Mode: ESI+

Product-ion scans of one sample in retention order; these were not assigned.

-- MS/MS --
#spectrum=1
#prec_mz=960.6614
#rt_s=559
|mass/charge|Intensity (%)|
|:---|:---|
|138.1058|14|
|195.1506|15|
|213.1234|15|
|231.0594|15|
|311.2955|17|
|331.7427|15|
|350.2268|17|
|387.0171|15|
|447.2913|13|
|531.3258|14|
|789.5414|19|
|829.9956|15|
|880.5928|18|
|895.1902|14|
|905.6052|14|
|931.2337|21|
|956.6151|24|
|957.6351|55|
|957.7010|36|
|958.1827|14|
|958.6490|21|
|960.6653|100|

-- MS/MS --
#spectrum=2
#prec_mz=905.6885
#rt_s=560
|mass/charge|Intensity (%)|
|:---|:---|
|101.0589|7|
|105.0703|7|
|268.1633|7|
|309.2736|7|
|311.2958|8|
|324.2230|11|
|325.2231|9|
|496.8225|9|
|544.3107|6|
|677.4988|7|
|719.5019|7|
|787.5164|7|
|825.5163|10|
|857.9149|7|
|901.5811|9|
|901.6296|18|
|901.6907|7|
|902.6010|13|
|902.9647|11|
|903.6047|10|
|903.6810|13|
|905.6854|100|

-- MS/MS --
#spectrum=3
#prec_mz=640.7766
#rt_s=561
|mass/charge|Intensity (%)|
|:---|:---|
|157.1022|18|
|186.1265|14|
|243.1615|16|
|244.1652|27|
|247.1643|13|
|247.8254|17|
|255.1599|17|
|297.9566|13|
|305.2564|13|
|305.8723|16|
|331.2203|18|
|350.7142|14|
|409.7642|14|
|467.2922|17|
|503.3223|14|
|524.8433|16|
|637.4344|26|
|637.5370|18|
|638.0888|100|
|638.4338|54|
|638.7606|54|
|639.0929|16|

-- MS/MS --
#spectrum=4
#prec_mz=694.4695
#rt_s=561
|mass/charge|Intensity (%)|
|:---|:---|
|125.1062|11|
|156.9529|10|
|266.1498|10|
|267.2694|12|
|299.2269|13|
|305.2180|13|
|309.2831|16|
|311.2940|17|
|387.8949|12|
|506.0494|11|
|561.3589|12|
|561.7151|13|
|595.3773|10|
|596.8991|11|
|680.1015|11|
|691.1131|13|
|691.4698|16|
|692.2181|17|
|692.4583|32|
|692.7194|16|
|692.9485|11|
|694.4666|100|

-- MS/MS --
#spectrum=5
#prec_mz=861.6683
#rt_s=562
|mass/charge|Intensity (%)|
|:---|:---|
|195.7977|5|
|229.1436|6|
|309.2786|5|
|359.8122|6|
|363.9119|4|
|418.2946|4|
|505.3404|6|
|534.3548|5|
|561.3549|5|
|575.3902|5|
|647.7795|4|
|677.4325|5|
|719.9641|4|
|776.5361|5|
|779.5190|6|
|781.5002|7|
|804.5697|5|
|859.3198|5|
|859.5674|13|
|859.6458|25|
|860.0573|10|
|861.6657|100|

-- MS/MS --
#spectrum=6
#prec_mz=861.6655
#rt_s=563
|mass/charge|Intensity (%)|
|:---|:---|
|115.0753|6|
|117.0928|7|
|128.1542|6|
|190.9032|6|
|244.1687|6|
|283.2684|6|
|291.2092|7|
|310.2842|7|
|527.3351|6|
|534.8841|6|
|699.4805|6|
|803.5537|11|
|841.5670|5|
|857.2490|6|
|857.5507|9|
|857.6395|6|
|858.0258|7|
|858.5762|18|
|859.0648|9|
|859.6497|18|
|860.1010|7|
|861.6611|100|

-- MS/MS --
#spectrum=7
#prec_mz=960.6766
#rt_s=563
|mass/charge|Intensity (%)|
|:---|:---|
|201.1152|7|
|215.1324|9|
|380.7639|8|
|479.2216|7|
|515.2773|8|
|587.6754|7|
|680.4706|7|
|701.5114|8|
|748.5267|8|
|791.0552|8|
|879.5927|11|
|900.9426|10|
|949.5789|8|
|956.6779|18|
|956.9826|7|
|957.1104|12|
|957.6404|12|
|957.6996|11|
|958.1708|8|
|958.6364|31|
|959.1331|11|
|960.6655|100|

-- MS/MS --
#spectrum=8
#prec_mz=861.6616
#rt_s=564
|mass/charge|Intensity (%)|
|:---|:---|
|115.0747|7|
|215.1448|5|
|324.2282|4|
|375.0154|4|
|533.8837|4|
|694.9557|4|
|716.4904|4|
|781.5142|5|
|782.0192|4|
|798.9109|4|
|803.2196|5|
|845.5308|5|
|857.5990|7|
|858.0681|4|
|858.5659|6|
|858.6326|4|
|858.6705|5|
|859.0833|4|
|859.3857|4|
|859.6534|17|
|860.1006|5|
|861.6659|100|

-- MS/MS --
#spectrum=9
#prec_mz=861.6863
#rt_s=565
|mass/charge|Intensity (%)|
|:---|:---|
|166.1275|43|
|185.1468|36|
|199.1369|39|
|215.1279|42|
|264.1858|35|
|295.2724|32|
|341.2086|32|
|383.2580|36|
|487.3270|35|
|551.3663|38|
|578.3196|33|
|621.4122|43|
|648.4371|37|
|777.5178|32|
|780.9868|34|
|817.5580|46|
|821.7488|38|
|825.5761|43|
|858.6243|52|
|859.0447|65|
|859.5499|100|
|859.6479|90|

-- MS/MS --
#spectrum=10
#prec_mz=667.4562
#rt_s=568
|mass/charge|Intensity (%)|
|:---|:---|
|115.0784|12|
|117.0917|24|
|121.1047|9|
|181.0898|12|
|186.1306|12|
|215.1489|14|
|267.1790|13|
|284.8141|12|
|286.8268|14|
|332.1205|11|
|409.2687|11|
|410.2563|11|
|495.2760|11|
|543.3528|10|
|583.8776|9|
|654.0267|9|
|663.4612|9|
|664.4450|13|
|665.3400|12|
|665.4559|24|
|665.9230|9|
|667.4553|100|

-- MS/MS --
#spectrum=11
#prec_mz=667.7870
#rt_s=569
|mass/charge|Intensity (%)|
|:---|:---|
|95.0888|20|
|117.0761|17|
|173.0841|14|
|175.1354|18|
|195.8083|14|
|205.1139|11|
|214.1393|20|
|284.1385|12|
|315.1743|13|
|325.2766|15|
|338.2259|15|
|385.2368|20|
|493.3201|13|
|505.3451|16|
|555.3917|12|
|664.4628|18|
|665.4521|31|
|665.7917|17|
|666.1111|13|
|666.2052|13|
|666.2642|12|
|667.7903|100|

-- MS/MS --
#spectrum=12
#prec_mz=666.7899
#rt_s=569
|mass/charge|Intensity (%)|
|:---|:---|
|117.0861|15|
|162.0130|16|
|183.0994|16|
|233.2291|15|
|262.1970|15|
|305.1946|17|
|313.1994|15|
|347.2406|20|
|350.2703|18|
|439.1980|21|
|498.2377|19|
|527.3058|17|
|607.3863|16|
|626.3904|25|
|640.4258|15|
|663.3201|16|
|663.3849|15|
|663.4635|22|
|664.4598|36|
|664.5005|26|
|664.9941|18|
|666.7874|100|

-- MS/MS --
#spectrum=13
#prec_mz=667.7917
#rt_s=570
|mass/charge|Intensity (%)|
|:---|:---|
|117.0957|9|
|175.1358|11|
|243.1592|14|
|248.0837|8|
|265.0918|8|
|276.1566|8|
|301.2045|8|
|344.8979|10|
|385.2287|13|
|429.7815|9|
|453.2870|7|
|536.3570|8|
|660.3951|8|
|663.4688|8|
|665.2637|22|
|665.4450|36|
|665.7643|13|
|665.8129|13|
|665.9355|12|
|666.2020|18|
|666.2446|9|
|667.7920|100|

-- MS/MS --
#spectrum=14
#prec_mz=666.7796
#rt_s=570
|mass/charge|Intensity (%)|
|:---|:---|
|87.0793|36|
|99.0449|41|
|126.0801|45|
|173.0766|45|
|261.1009|43|
|307.3151|42|
|331.2317|45|
|381.2132|41|
|385.2401|41|
|419.9391|53|
|439.2069|43|
|445.2790|47|
|574.4125|41|
|604.4079|42|
|604.6703|49|
|608.3999|51|
|633.1695|41|
|661.8054|59|
|663.4517|77|
|664.1551|59|
|665.1158|45|
|666.7762|100|

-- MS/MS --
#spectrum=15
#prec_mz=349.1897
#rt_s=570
|mass/charge|Intensity (%)|
|:---|:---|
|165.0555|32|
|183.0623|23|
|211.0207|21|
|233.0683|21|
|246.8397|33|
|251.1089|22|
|252.1204|23|
|289.1600|24|
|291.1714|26|
|311.1590|54|
|335.1781|28|
|347.0528|27|
|347.1606|100|
|347.2236|27|

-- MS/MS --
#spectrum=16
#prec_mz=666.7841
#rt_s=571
|mass/charge|Intensity (%)|
|:---|:---|
|87.0458|31|
|158.0898|38|
|210.0824|36|
|253.1549|40|
|275.1781|38|
|383.1236|37|
|385.2253|43|
|495.2843|33|
|507.0748|31|
|563.3688|34|
|575.3602|33|
|596.0097|36|
|608.3945|37|
|636.4368|36|
|663.4361|47|
|663.4810|79|
|663.8298|38|
|663.9937|55|
|664.2497|48|
|664.4572|85|
|665.1288|58|
|666.7872|100|

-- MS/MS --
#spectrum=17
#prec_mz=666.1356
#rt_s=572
|mass/charge|Intensity (%)|
|:---|:---|
|81.0265|84|
|108.0957|45|
|137.1000|45|
|148.9361|39|
|235.0892|46|
|243.1584|42|
|244.1626|55|
|255.1584|42|
|267.8463|49|
|325.1457|39|
|366.7287|55|
|403.2068|71|
|444.7739|46|
|496.3300|39|
|496.8400|42|
|516.8465|42|
|561.3652|39|
|594.4528|43|
|622.0394|41|
|663.4394|86|
|664.4689|100|
|664.5630|46|

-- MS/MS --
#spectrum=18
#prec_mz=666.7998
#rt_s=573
|mass/charge|Intensity (%)|
|:---|:---|
|247.8307|41|
|261.8430|34|
|271.8366|46|
|288.1713|63|
|302.2126|43|
|325.8922|55|
|343.8994|43|
|369.2235|57|
|406.9365|60|
|438.2957|93|
|458.2978|35|
|487.3180|70|
|533.3472|34|
|534.5122|43|
|542.3006|39|
|607.3890|54|
|612.4195|51|
|645.0469|40|
|663.4576|100|
|663.5499|39|
|664.4989|63|
|665.1082|46|

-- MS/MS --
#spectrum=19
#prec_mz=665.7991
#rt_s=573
|mass/charge|Intensity (%)|
|:---|:---|
|101.0698|32|
|175.1290|31|
|244.1603|25|
|247.8295|28|
|306.1982|28|
|333.1715|31|
|344.2204|30|
|351.2246|25|
|396.2584|27|
|414.2765|26|
|495.2830|29|
|551.3282|46|
|632.9340|32|
|648.4660|26|
|648.6558|31|
|649.1748|33|
|654.0500|35|
|660.1154|28|
|661.9684|38|
|662.4426|28|
|663.4056|32|
|663.4606|100|

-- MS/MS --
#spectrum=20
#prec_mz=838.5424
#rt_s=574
|mass/charge|Intensity (%)|
|:---|:---|
|81.0691|14|
|117.0883|16|
|186.1216|14|
|215.1443|13|
|241.1562|15|
|278.1867|18|
|331.8233|15|
|342.7148|14|
|413.2404|13|
|468.3405|15|
|513.3303|13|
|712.9252|13|
|724.0120|14|
|751.0012|14|
|784.5099|14|
|791.5340|14|
|801.4471|14|
|836.0640|19|
|836.5442|20|
|836.6278|14|
|836.9110|100|
|838.5540|30|

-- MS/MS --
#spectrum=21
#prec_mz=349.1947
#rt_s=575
|mass/charge|Intensity (%)|
|:---|:---|
|151.0926|81|
|152.8463|51|
|212.8835|100|
|231.1221|51|
|283.1454|44|
|289.1282|51|
|301.1737|54|
|333.3135|63|
|347.1232|49|
|347.1633|63|
|347.2124|44|

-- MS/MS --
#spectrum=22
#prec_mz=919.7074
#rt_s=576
|mass/charge|Intensity (%)|
|:---|:---|
|121.0704|13|
|220.1652|12|
|291.9511|12|
|311.2814|12|
|569.3956|15|
|641.4251|14|
|694.4570|11|
|755.8243|11|
|789.9787|11|
|795.0286|11|
|805.0353|12|
|819.1992|12|
|838.0768|15|
|839.5875|12|
|866.8225|14|
|877.0969|12|
|887.1038|12|
|915.9475|25|
|916.6301|19|
|917.0780|15|
|917.6835|28|
|919.7028|100|

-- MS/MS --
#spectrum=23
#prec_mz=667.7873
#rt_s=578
|mass/charge|Intensity (%)|
|:---|:---|
|108.0927|4|
|117.0946|5|
|147.1104|5|
|175.1427|5|
|193.1129|5|
|228.8203|4|
|247.8300|7|
|267.1792|5|
|276.8406|5|
|280.2699|5|
|333.1679|9|
|351.2207|8|
|361.2285|5|
|369.2300|5|
|429.2838|5|
|664.4731|6|
|664.9938|5|
|665.3535|5|
|665.4387|8|
|665.5002|5|
|666.1215|5|
|667.7925|100|

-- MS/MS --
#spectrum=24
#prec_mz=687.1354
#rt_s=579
|mass/charge|Intensity (%)|
|:---|:---|
|103.0786|15|
|208.9210|13|
|236.9664|13|
|244.9928|12|
|247.8336|15|
|267.1742|13|
|301.1844|12|
|333.7161|12|
|344.9083|12|
|363.2393|13|
|403.2457|15|
|547.3603|15|
|555.3792|12|
|641.9546|18|
|683.3569|14|
|683.4865|100|
|683.9866|97|
|684.4526|40|
|684.9838|19|
|685.4371|35|
|685.4785|33|
|687.1320|69|

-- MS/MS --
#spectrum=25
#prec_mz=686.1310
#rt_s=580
|mass/charge|Intensity (%)|
|:---|:---|
|157.1024|17|
|166.1318|18|
|244.1907|19|
|247.1476|20|
|253.1425|18|
|271.1560|22|
|292.1083|17|
|295.1069|20|
|301.2240|19|
|352.1744|31|
|389.2520|25|
|403.2431|49|
|443.3400|19|
|661.3247|20|
|672.4192|27|
|682.4835|24|
|682.9805|34|
|683.1034|25|
|683.4857|100|
|683.9889|70|
|684.4732|99|
|686.1294|36|

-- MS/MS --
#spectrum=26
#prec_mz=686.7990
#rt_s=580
|mass/charge|Intensity (%)|
|:---|:---|
|108.0861|5|
|147.1099|5|
|185.1159|5|
|224.1405|6|
|224.1964|7|
|267.1804|10|
|283.1490|5|
|283.2595|6|
|305.8672|8|
|339.1506|6|
|349.1917|7|
|364.2481|6|
|384.7452|5|
|403.2457|12|
|667.8111|9|
|668.4960|5|
|683.4817|31|
|683.9891|28|
|684.4808|27|
|684.8122|6|
|684.9634|11|
|686.7977|100|

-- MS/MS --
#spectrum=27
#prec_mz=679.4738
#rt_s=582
|mass/charge|Intensity (%)|
|:---|:---|
|85.1005|8|
|157.1249|10|
|167.0643|9|
|173.0748|8|
|186.1225|10|
|195.8047|8|
|247.8266|9|
|292.3052|11|
|305.8611|10|
|323.0862|17|
|353.2988|10|
|424.2059|9|
|487.3236|9|
|661.4329|13|
|673.5919|11|
|676.7847|100|
|677.1204|34|
|677.4566|35|
|677.5103|14|
|677.5881|10|
|677.6803|9|
|677.7838|9|

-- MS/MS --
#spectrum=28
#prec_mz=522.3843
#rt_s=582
|mass/charge|Intensity (%)|
|:---|:---|
|125.0941|11|
|126.1085|11|
|137.0586|9|
|189.0575|9|
|190.9015|29|
|207.0275|6|
|217.0987|6|
|255.1338|7|
|279.1115|6|
|293.1638|6|
|321.1803|6|
|330.8410|7|
|339.1034|8|
|358.1692|7|
|363.7740|8|
|386.1611|6|
|463.1488|7|
|466.0604|7|
|489.1858|6|
|519.3441|11|
|520.3538|8|
|522.3827|100|

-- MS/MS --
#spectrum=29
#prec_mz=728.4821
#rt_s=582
|mass/charge|Intensity (%)|
|:---|:---|
|81.0717|14|
|108.0839|8|
|117.0754|10|
|249.9109|13|
|283.2641|11|
|310.2764|9|
|328.1996|10|
|331.1493|13|
|386.2492|11|
|419.9382|10|
|459.0386|9|
|525.3490|12|
|652.7785|12|
|662.4537|10|
|685.4383|19|
|725.1395|9|
|725.4999|33|
|726.5027|23|
|726.5426|20|
|726.8868|10|
|726.9578|10|
|728.4851|100|

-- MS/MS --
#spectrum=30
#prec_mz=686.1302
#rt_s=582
|mass/charge|Intensity (%)|
|:---|:---|
|175.1352|13|
|186.1214|14|
|215.1429|13|
|233.1123|19|
|244.1696|13|
|251.1199|13|
|254.1694|13|
|254.9906|16|
|305.0936|16|
|318.7033|14|
|331.2452|13|
|342.2115|14|
|540.9845|13|
|559.0714|14|
|659.7573|14|
|680.8226|15|
|682.9470|19|
|683.4855|100|
|683.9907|37|
|684.4599|32|
|684.5781|15|
|686.1257|52|

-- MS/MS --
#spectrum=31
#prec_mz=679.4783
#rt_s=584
|mass/charge|Intensity (%)|
|:---|:---|
|115.0765|26|
|117.0924|11|
|185.1160|19|
|233.1728|15|
|244.1680|14|
|247.8330|35|
|267.1722|9|
|273.1867|17|
|277.1843|10|
|320.1846|10|
|390.2659|11|
|429.2805|11|
|438.2896|13|
|467.3049|14|
|467.8000|15|
|496.3525|10|
|676.4465|26|
|676.7840|75|
|677.1189|100|
|677.4605|96|
|677.7598|21|
|677.8236|12|

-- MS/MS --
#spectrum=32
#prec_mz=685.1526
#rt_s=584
|mass/charge|Intensity (%)|
|:---|:---|
|117.0919|34|
|147.0782|21|
|239.0916|24|
|244.1730|30|
|279.2141|19|
|341.1597|20|
|349.2000|18|
|389.2647|25|
|425.2994|18|
|557.9327|22|
|595.2953|32|
|621.7311|23|
|629.3766|22|
|665.9048|21|
|669.9512|19|
|679.7506|22|
|681.4738|35|
|681.9885|24|
|682.4733|43|
|682.9782|33|
|683.4941|100|
|683.5632|21|

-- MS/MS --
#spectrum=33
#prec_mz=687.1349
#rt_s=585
|mass/charge|Intensity (%)|
|:---|:---|
|117.0947|9|
|197.1202|6|
|247.8344|5|
|254.1793|5|
|273.1871|6|
|302.2069|7|
|309.2871|5|
|447.4102|5|
|471.3901|5|
|481.2367|5|
|496.3182|7|
|611.3972|5|
|637.4325|6|
|683.5166|10|
|683.7493|5|
|683.9744|14|
|684.4722|20|
|684.9073|5|
|684.9586|14|
|685.4496|18|
|685.5567|6|
|687.1394|100|

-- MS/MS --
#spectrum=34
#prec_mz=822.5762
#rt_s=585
|mass/charge|Intensity (%)|
|:---|:---|
|117.0909|45|
|152.1146|13|
|155.0786|16|
|262.1425|13|
|291.2222|22|
|376.2849|12|
|408.2502|13|
|447.0671|12|
|454.9659|13|
|467.3320|21|
|611.4369|13|
|729.4853|13|
|815.9226|15|
|818.2283|17|
|819.0721|24|
|819.4951|15|
|819.5449|21|
|819.6135|13|
|819.9043|13|
|820.0678|15|
|820.5536|13|
|822.5740|100|

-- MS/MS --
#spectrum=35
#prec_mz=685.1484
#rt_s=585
|mass/charge|Intensity (%)|
|:---|:---|
|173.0985|28|
|186.1235|26|
|211.0881|24|
|241.1727|32|
|241.2253|28|
|286.8466|25|
|353.8072|27|
|371.2862|27|
|417.7395|24|
|438.2869|30|
|482.3063|25|
|657.3304|28|
|671.3383|30|
|673.3933|27|
|681.4775|37|
|681.8511|28|
|682.0026|35|
|682.2017|29|
|682.4888|42|
|682.7957|28|
|683.1204|25|
|683.4690|100|

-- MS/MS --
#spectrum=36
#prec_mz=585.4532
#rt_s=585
|mass/charge|Intensity (%)|
|:---|:---|
|85.0629|5|
|85.0993|6|
|111.0708|9|
|121.1163|6|
|186.1285|6|
|192.0706|6|
|208.0597|6|
|208.1407|7|
|238.0750|6|
|251.1357|6|
|254.1238|8|
|264.0408|6|
|290.8360|8|
|446.9874|8|
|481.7971|7|
|529.3851|6|
|535.8072|6|
|547.0420|6|
|582.3089|6|
|583.4108|13|
|583.4692|6|
|585.4451|100|

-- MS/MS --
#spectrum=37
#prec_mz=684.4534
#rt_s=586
|mass/charge|Intensity (%)|
|:---|:---|
|81.0324|55|
|227.7927|64|
|235.1603|50|
|267.1816|54|
|290.1906|73|
|306.2054|63|
|313.1977|50|
|387.2313|64|
|498.7632|52|
|557.2617|52|
|643.5430|52|
|647.4851|54|
|677.4984|68|
|680.9533|91|
|681.1947|77|
|681.4544|54|
|681.5064|98|
|681.5390|100|
|681.7067|98|
|682.3549|66|
|682.4663|89|
|682.8052|88|

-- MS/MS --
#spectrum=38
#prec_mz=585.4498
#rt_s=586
|mass/charge|Intensity (%)|
|:---|:---|
|111.0785|6|
|115.9620|10|
|118.9844|5|
|190.9034|5|
|204.9640|5|
|225.0716|5|
|247.0982|8|
|285.2716|7|
|290.0285|6|
|310.3070|6|
|310.9379|5|
|333.8582|6|
|343.1289|6|
|385.1454|5|
|390.2019|7|
|397.1568|5|
|436.9822|5|
|541.0019|5|
|570.8856|5|
|583.3830|6|
|583.5643|5|
|585.4489|100|

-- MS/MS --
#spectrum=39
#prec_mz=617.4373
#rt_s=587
|mass/charge|Intensity (%)|
|:---|:---|
|243.9417|16|
|245.9332|27|
|247.9319|28|
|254.9204|23|
|269.9340|26|
|274.9329|31|
|287.9475|22|
|290.9281|18|
|309.9539|20|
|311.9469|24|
|331.9541|31|
|349.9698|18|
|351.9619|26|
|393.9720|53|
|413.9695|23|
|415.9740|18|
|476.0017|37|
|477.9928|32|
|540.0104|100|
|558.0233|29|
|615.4421|20|
|617.4402|93|

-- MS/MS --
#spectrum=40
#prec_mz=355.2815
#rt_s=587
|mass/charge|Intensity (%)|
|:---|:---|
|80.0235|5|
|103.0783|6|
|123.1233|5|
|132.9998|5|
|189.0467|4|
|237.1087|7|
|285.1687|5|
|312.9762|5|
|314.8738|6|
|335.1436|5|
|353.1541|8|
|353.1976|9|
|353.2636|17|
|355.2826|100|

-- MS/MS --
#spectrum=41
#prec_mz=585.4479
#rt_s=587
|mass/charge|Intensity (%)|
|:---|:---|
|80.9476|2|
|139.0801|3|
|192.8950|2|
|195.0894|2|
|229.0717|2|
|241.0894|2|
|277.1740|2|
|299.2426|2|
|300.9863|3|
|319.1304|3|
|339.1408|2|
|401.2240|3|
|421.1950|2|
|449.1631|2|
|472.9824|2|
|476.2941|2|
|506.0160|2|
|529.3843|3|
|578.3285|2|
|583.3204|5|
|583.4334|5|
|585.4494|100|

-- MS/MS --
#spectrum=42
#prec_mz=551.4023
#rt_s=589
|mass/charge|Intensity (%)|
|:---|:---|
|99.0817|6|
|183.2191|9|
|203.0518|10|
|208.8855|5|
|227.1253|7|
|293.2120|6|
|308.1778|6|
|321.2162|6|
|328.2825|7|
|383.1169|5|
|387.0961|5|
|397.4181|7|
|471.5103|7|
|485.2905|7|
|496.3350|5|
|505.9323|6|
|525.3961|5|
|548.4678|5|
|549.2638|6|
|549.3141|7|
|549.5829|7|
|551.4015|100|

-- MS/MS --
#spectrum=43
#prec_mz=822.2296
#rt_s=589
|mass/charge|Intensity (%)|
|:---|:---|
|209.0839|59|
|303.0159|54|
|322.2054|59|
|363.9188|54|
|365.7442|59|
|377.2404|46|
|441.2155|52|
|447.2795|46|
|473.9854|89|
|484.9341|48|
|513.3460|59|
|532.0135|44|
|532.3561|70|
|583.3896|97|
|600.8867|51|
|670.4536|65|
|737.4675|54|
|807.3509|49|
|818.5420|100|
|819.3339|70|
|819.5439|97|
|819.6412|46|

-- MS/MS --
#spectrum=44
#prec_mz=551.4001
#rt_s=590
|mass/charge|Intensity (%)|
|:---|:---|
|166.0439|7|
|167.1122|8|
|251.1273|8|
|264.2578|8|
|267.1590|8|
|283.0397|10|
|285.2787|10|
|295.1486|8|
|299.3561|10|
|307.2764|10|
|349.2581|10|
|360.7889|12|
|371.0959|8|
|381.2035|8|
|406.3241|7|
|421.2151|11|
|469.8862|9|
|479.4103|7|
|493.2555|12|
|507.1361|7|
|548.3581|8|
|551.4072|100|

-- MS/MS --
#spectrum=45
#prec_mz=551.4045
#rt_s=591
|mass/charge|Intensity (%)|
|:---|:---|
|80.9482|5|
|138.9045|6|
|139.0684|5|
|193.1489|5|
|195.0938|6|
|227.2343|5|
|265.0730|5|
|267.1265|7|
|273.1392|7|
|299.2126|4|
|306.1445|8|
|332.8897|7|
|349.3380|5|
|368.8827|5|
|384.1527|5|
|455.1927|5|
|497.2874|5|
|548.3295|8|
|549.3433|7|
|549.4741|9|
|549.6299|6|
|551.3979|100|

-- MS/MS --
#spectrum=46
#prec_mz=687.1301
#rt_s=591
|mass/charge|Intensity (%)|
|:---|:---|
|101.0992|5|
|115.0771|6|
|175.1355|6|
|197.1161|5|
|258.1613|5|
|283.2600|6|
|286.8557|6|
|325.2219|5|
|380.2533|6|
|417.2956|5|
|438.2890|7|
|487.3259|5|
|602.7786|5|
|608.7223|5|
|683.9673|5|
|684.4369|7|
|684.9647|10|
|685.0091|5|
|685.3467|6|
|685.4448|10|
|685.4771|10|
|687.1356|100|

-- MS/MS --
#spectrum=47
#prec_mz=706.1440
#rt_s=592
|mass/charge|Intensity (%)|
|:---|:---|
|140.9667|9|
|186.1253|8|
|203.7681|12|
|228.1405|8|
|264.7661|9|
|271.1167|11|
|329.8672|9|
|365.1096|12|
|417.2984|9|
|482.2960|8|
|487.8278|9|
|567.2723|9|
|664.9529|10|
|684.4413|15|
|700.5596|8|
|702.4802|26|
|702.9851|25|
|703.1580|8|
|703.2162|9|
|703.4813|29|
|704.5243|10|
|706.1468|100|

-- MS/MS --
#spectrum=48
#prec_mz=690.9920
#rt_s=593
|mass/charge|Intensity (%)|
|:---|:---|
|157.1266|8|
|173.0809|7|
|226.9553|7|
|231.1225|12|
|244.1608|9|
|257.1606|9|
|286.8640|8|
|291.2038|8|
|295.1906|9|
|461.2803|8|
|475.2988|7|
|583.4095|9|
|662.4828|11|
|683.3459|7|
|687.1376|59|
|687.4695|100|
|687.5374|8|
|687.8047|35|
|688.5033|10|
|688.5668|14|
|688.9845|10|
|690.9999|26|

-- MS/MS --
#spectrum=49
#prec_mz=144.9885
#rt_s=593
|mass/charge|Intensity (%)|
|:---|:---|
|102.9667|3|
|116.9713|3|
|121.9657|100|
|123.9664|6|
|131.9619|12|
|132.9653|3|

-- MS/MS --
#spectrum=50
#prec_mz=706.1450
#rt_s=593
|mass/charge|Intensity (%)|
|:---|:---|
|117.0892|6|
|123.0403|5|
|185.1129|8|
|190.9090|8|
|408.2494|10|
|418.2866|6|
|495.3110|7|
|524.3424|8|
|533.0003|6|
|641.4210|6|
|686.7839|6|
|696.4413|6|
|702.4888|11|
|702.9735|19|
|703.4169|9|
|703.4831|9|
|703.8115|8|
|704.0045|13|
|704.1241|8|
|704.3192|6|
|704.4782|9|
|706.1480|100|

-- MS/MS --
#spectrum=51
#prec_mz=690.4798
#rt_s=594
|mass/charge|Intensity (%)|
|:---|:---|
|79.0654|5|
|99.0823|8|
|135.1028|5|
|190.9045|7|
|195.8043|5|
|214.1411|7|
|257.1636|5|
|331.2084|8|
|339.2242|5|
|427.2721|5|
|486.2373|5|
|526.2792|5|
|658.9719|6|
|663.4811|6|
|686.7972|50|
|687.1352|100|
|687.2498|8|
|687.4743|58|
|687.8054|28|
|688.4889|9|
|688.7913|6|
|688.8904|7|

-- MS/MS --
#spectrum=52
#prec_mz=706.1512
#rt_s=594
|mass/charge|Intensity (%)|
|:---|:---|
|100.0836|6|
|117.0959|9|
|252.8240|7|
|396.2464|6|
|409.2602|5|
|612.2492|5|
|669.9390|6|
|686.7985|5|
|696.2468|5|
|700.2177|6|
|702.2409|6|
|702.3769|6|
|702.5225|15|
|702.9928|14|
|703.4355|7|
|703.4898|21|
|703.5402|7|
|703.8217|14|
|703.9904|11|
|704.0669|6|
|704.1215|6|
|706.1464|100|

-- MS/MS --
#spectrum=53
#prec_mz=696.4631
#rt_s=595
|mass/charge|Intensity (%)|
|:---|:---|
|115.0770|11|
|117.0911|9|
|157.1005|12|
|175.1310|14|
|186.1256|20|
|203.1014|8|
|259.1606|9|
|267.1537|9|
|267.1831|10|
|313.1978|11|
|342.2174|10|
|360.7604|14|
|389.2557|11|
|404.8427|8|
|411.2607|10|
|426.2894|9|
|505.3431|11|
|650.4555|9|
|693.4717|24|
|694.4880|15|
|694.8155|9|
|696.4650|100|

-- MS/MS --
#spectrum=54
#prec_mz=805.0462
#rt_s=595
|mass/charge|Intensity (%)|
|:---|:---|
|226.1571|21|
|310.2847|19|
|331.2344|17|
|412.2257|17|
|555.3679|18|
|584.7285|19|
|598.9073|21|
|613.4362|17|
|626.3284|17|
|727.0244|17|
|735.0079|17|
|751.4957|18|
|781.5126|19|
|786.2996|20|
|801.1585|21|
|801.5331|29|
|802.5150|17|
|802.9164|21|
|803.0563|26|
|803.2261|42|
|803.5142|33|
|805.0447|100|

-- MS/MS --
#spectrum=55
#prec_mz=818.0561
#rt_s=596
|mass/charge|Intensity (%)|
|:---|:---|
|101.0958|10|
|117.0913|12|
|235.1637|16|
|283.2618|14|
|299.0635|9|
|309.2797|9|
|325.2278|9|
|336.9753|10|
|356.2884|9|
|380.2411|18|
|396.2472|9|
|438.2903|13|
|447.2891|10|
|525.3616|11|
|533.9984|9|
|602.4136|9|
|736.4827|10|
|783.0288|13|
|804.0801|10|
|815.5588|21|
|815.8717|9|
|818.0494|100|

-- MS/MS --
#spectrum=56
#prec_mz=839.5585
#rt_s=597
|mass/charge|Intensity (%)|
|:---|:---|
|81.0735|7|
|83.0484|7|
|99.0798|7|
|157.1221|10|
|173.0792|8|
|245.1362|8|
|279.1715|7|
|309.2866|8|
|696.4225|9|
|697.7852|8|
|751.5125|11|
|752.0260|10|
|760.5142|11|
|768.3930|7|
|836.0663|7|
|836.9116|17|
|837.0893|14|
|837.2369|33|
|837.5757|41|
|837.9167|10|
|838.0420|8|
|839.5528|100|

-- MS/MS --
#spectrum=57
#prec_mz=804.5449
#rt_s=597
|mass/charge|Intensity (%)|
|:---|:---|
|129.9973|10|
|137.1088|11|
|224.1720|8|
|264.8824|10|
|271.0963|9|
|297.1772|9|
|309.2808|26|
|310.2797|9|
|397.1396|10|
|689.4506|9|
|717.4784|12|
|719.1375|13|
|754.8174|9|
|758.5330|10|
|784.5488|9|
|785.9922|8|
|797.6752|9|
|800.5110|13|
|800.6481|12|
|800.7568|9|
|802.5613|15|
|804.5403|100|

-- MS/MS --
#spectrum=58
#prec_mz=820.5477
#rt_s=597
|mass/charge|Intensity (%)|
|:---|:---|
|115.0787|7|
|307.7090|6|
|325.8984|8|
|351.8893|6|
|389.2494|6|
|457.2726|7|
|670.9600|11|
|672.7355|8|
|691.4960|9|
|736.5128|7|
|738.5006|6|
|739.5009|8|
|783.5427|7|
|803.8977|8|
|816.5647|9|
|817.0516|28|
|817.1166|9|
|817.4484|10|
|817.5461|100|
|818.0483|56|
|818.5544|32|
|818.9479|7|

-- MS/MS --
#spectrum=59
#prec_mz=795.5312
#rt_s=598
|mass/charge|Intensity (%)|
|:---|:---|
|190.8995|9|
|289.1007|9|
|309.2781|27|
|338.7242|8|
|385.2960|8|
|404.8267|8|
|461.2261|8|
|625.3264|9|
|629.3918|9|
|646.4252|8|
|693.1024|8|
|785.0446|8|
|786.4813|9|
|791.5473|19|
|791.6003|12|
|792.0213|9|
|792.5287|23|
|792.6817|13|
|792.7928|8|
|793.0542|19|
|793.5399|29|
|795.5359|100|

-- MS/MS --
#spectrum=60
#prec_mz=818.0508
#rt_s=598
|mass/charge|Intensity (%)|
|:---|:---|
|134.0985|11|
|283.2659|14|
|348.2340|14|
|383.9384|13|
|496.3416|10|
|554.3723|12|
|564.4180|12|
|564.7068|11|
|583.3885|27|
|621.4200|12|
|642.4448|11|
|671.6688|11|
|736.5100|11|
|797.1401|13|
|810.0845|11|
|814.8074|11|
|815.0977|11|
|815.5679|16|
|816.0574|21|
|816.1539|14|
|816.5242|19|
|818.0529|100|
